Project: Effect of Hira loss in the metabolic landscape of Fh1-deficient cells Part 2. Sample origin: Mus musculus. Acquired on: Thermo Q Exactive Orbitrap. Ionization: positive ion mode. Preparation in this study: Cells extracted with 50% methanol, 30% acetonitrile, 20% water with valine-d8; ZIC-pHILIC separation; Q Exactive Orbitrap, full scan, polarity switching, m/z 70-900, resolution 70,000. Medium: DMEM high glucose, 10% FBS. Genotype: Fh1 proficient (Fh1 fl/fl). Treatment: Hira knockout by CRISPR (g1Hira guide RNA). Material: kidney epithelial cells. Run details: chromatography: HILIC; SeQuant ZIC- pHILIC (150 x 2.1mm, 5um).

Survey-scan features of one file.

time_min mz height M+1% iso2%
0.26 212.105 2.1e5 - -
0.28 98.984 6.0e5 - -
0.28 88.076 5.7e5 - -
0.45 114.066 6.3e5 - -
0.47 98.984 5.9e5 - -
0.58 275.103 1.4e5 - -
0.60 212.106 2.3e5 - -
0.60 212.109 1.0e5 - -
0.62 163.133 1.1e6 - -
0.62 88.076 6.4e5 - -
0.64 212.081 1.3e5 - -
0.75 656.252 2.0e5 - -
0.79 98.984 6.7e5 - -
0.79 212.104 2.1e5 - -
0.81 163.133 1.0e6 - -
0.81 144.982 4.7e5 - -
0.81 461.139 1.5e5 - -
0.90 212.065 1.1e5 - -
0.94 427.154 1.4e5 - -
1.00 146.980 2.0e5 - -
1.07 88.076 5.8e5 - -
1.11 382.200 3.6e5 - -
1.11 212.109 1.4e5 - -
1.11 212.011 1.1e5 - -
1.15 627.535 8.3e5 56 -
1.15 339.290 7.6e5 - -
1.15 812.545 7.5e5 68 -
1.15 629.551 5.7e5 - -
1.15 876.559 4.5e5 - -
1.15 887.565 3.5e5 - -
1.17 878.575 1.1e6 53 -
1.17 880.589 8.6e5 53 -
1.17 734.497 6.7e5 67 -
1.17 492.325 5.0e5 - -
1.17 603.535 3.0e5 - -
1.17 87.622 3.0e5 - -
1.17 842.589 2.9e5 - -
1.19 663.454 6.7e5 - -
1.19 852.559 5.4e5 - -
1.19 882.604 4.6e5 - -
